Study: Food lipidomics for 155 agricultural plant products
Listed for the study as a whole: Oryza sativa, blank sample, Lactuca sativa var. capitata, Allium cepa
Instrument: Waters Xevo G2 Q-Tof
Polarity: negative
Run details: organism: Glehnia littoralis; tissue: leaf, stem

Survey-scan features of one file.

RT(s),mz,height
152,121.038,2.8e2
152,144.879,3.7e2
153,255.820,6.1e2
153,635.390,2.3e2
153,107.025,2.6e2
153,299.200,2.5e2
153,261.772,2.0e2
153,223.839,1.9e2
154,297.867,2.0e2
154,159.978,2.9e2
154,148.053,2.0e2
154,610.359,4.9e2
154,101.933,3.0e2
155,634.411,8.6e2
155,191.024,3.5e2
155,257.826,6.6e2
155,324.714,3.2e2
156,653.425,2.4e2
156,671.457,2.8e2
156,142.886,2.7e2
156,297.872,2.0e2
156,101.936,2.3e2
156,177.904,2.7e2
157,299.863,2.9e2
157,299.869,2.0e2
157,634.415,4.7e2
157,322.713,4.0e2
157,136.052,2.8e2
158,761.485,8.0e2
158,200.859,2.6e2
158,109.040,7.6e2
158,144.923,3.6e2
159,144.055,2.8e2
159,130.038,2.0e2
159,777.478,7.2e2
159,159.976,3.3e2
159,191.022,3.6e2
159,937.461,2.2e2
159,160.841,4.5e2
159,762.496,3.2e2
160,797.451,8.2e2
160,221.842,8.0e2
160,259.819,6.4e2
160,115.918,6.2e2
160,813.453,5.8e2
160,303.234,3.1e2
160,797.462,6.0e2
160,759.472,4.9e2
160,223.839,3.9e2
160,379.158,3.3e2
160,148.055,2.3e2
160,119.027,1.9e2
160,840.482,7.6e2
160,257.822,7.5e2
160,809.510,2.8e2
160,159.981,2.2e2
160,255.826,7.2e2
160,645.420,4.0e2
161,259.816,2.8e2
161,380.160,2.8e2
161,823.488,8.6e2
161,825.489,3.6e2
161,200.861,2.4e2
161,322.716,2.4e2
161,968.569,8.4e2
161,101.933,4.0e2
161,988.518,2.9e2
161,299.201,2.8e2
161,123.054,2.0e2
161,261.893,3.1e2
161,408.161,2.7e2
162,199.804,7.1e2
162,1065.518,3.2e2
162,159.976,2.8e2
162,805.476,2.5e2
162,136.051,2.2e2
162,1003.546,6.4e2
162,1030.568,5.2e2
162,111.007,3.2e2
162,123.058,2.8e2
162,999.578,2.8e2
163,823.481,5.1e2
163,813.447,3.6e2
163,134.035,2.6e2
163,999.593,2.5e2
164,1004.532,7.9e2
164,1013.573,6.3e2
164,987.538,3.7e2
164,831.495,3.4e2
164,1006.543,3.2e2
164,1049.531,3.5e2
164,671.465,3.4e2
164,759.474,2.6e2
164,874.542,3.0e2
164,324.715,2.6e2
165,849.533,2.1e2
165,847.485,7.5e2
165,257.819,6.0e2
165,144.883,5.6e2
165,645.419,2.4e2
166,997.554,7.4e2
166,261.893,5.4e2
166,116.929,2.1e2
166,199.805,8.5e2
166,798.478,7.4e2
166,832.499,6.4e2
166,465.310,5.0e2
166,160.843,4.4e2
166,142.885,4.1e2
166,848.498,3.9e2
166,121.041,2.2e2
166,225.798,1.9e2
167,326.224,7.5e2
167,762.488,4.2e2
167,106.040,3.6e2
167,825.511,3.6e2
167,107.025,3.4e2
167,832.508,3.3e2
167,144.922,3.5e2
167,757.471,2.3e2
167,808.495,7.4e2
167,773.460,3.3e2
167,799.510,4.4e2
167,297.864,3.5e2
168,263.886,4.0e2
168,499.367,3.5e2
168,148.052,1.8e2
168,824.496,5.0e2
168,800.478,4.9e2
168,355.321,4.2e2
168,210.947,2.2e2
168,813.440,2.0e2
168,164.835,4.4e2
169,761.471,8.7e2
169,320.721,2.9e2
169,263.890,2.2e2
169,299.869,3.1e2
169,808.490,4.5e2
170,799.463,4.4e2
170,109.044,3.9e2
170,797.469,6.9e2
170,221.845,5.8e2
170,101.932,2.8e2
170,859.454,2.0e2
171,257.824,5.6e2
171,199.807,6.2e2
171,160.838,3.3e2
171,191.019,3.7e2
171,299.204,2.7e2
171,130.041,2.4e2
171,261.776,2.2e2
172,136.050,3.7e2
172,856.542,3.7e2
172,106.042,3.3e2
172,255.816,4.7e2
172,808.491,3.8e2
172,671.454,3.3e2
172,355.162,2.9e2
172,850.553,2.0e2
173,858.536,2.6e2
173,121.040,2.0e2
173,142.880,3.6e2
173,808.506,3.6e2
173,997.564,3.2e2
173,225.799,2.7e2
173,695.451,3.6e2
173,199.804,7.4e2
174,101.933,2.1e2
174,159.976,2.9e2
174,111.009,2.3e2
174,1015.586,1.9e2
174,384.160,3.4e2
174,838.515,2.9e2
174,261.898,2.8e2
174,829.526,2.3e2
175,134.039,5.2e2
175,162.841,3.4e2
175,831.499,2.5e2
175,221.844,7.2e2
175,840.529,2.1e2
175,257.822,4.3e2
176,605.405,2.1e2
176,199.807,7.0e2
176,759.484,5.0e2
176,182.834,2.1e2
176,836.538,6.4e2
176,844.484,3.5e2
176,191.016,4.0e2
176,760.474,2.7e2
176,142.885,2.6e2
177,849.517,7.9e2
177,841.484,4.7e2
177,806.519,2.9e2
177,259.816,2.9e2
177,106.038,2.4e2
177,257.819,6.9e2
177,263.886,6.1e2
177,858.533,4.6e2
177,843.482,4.2e2
177,865.514,3.8e2
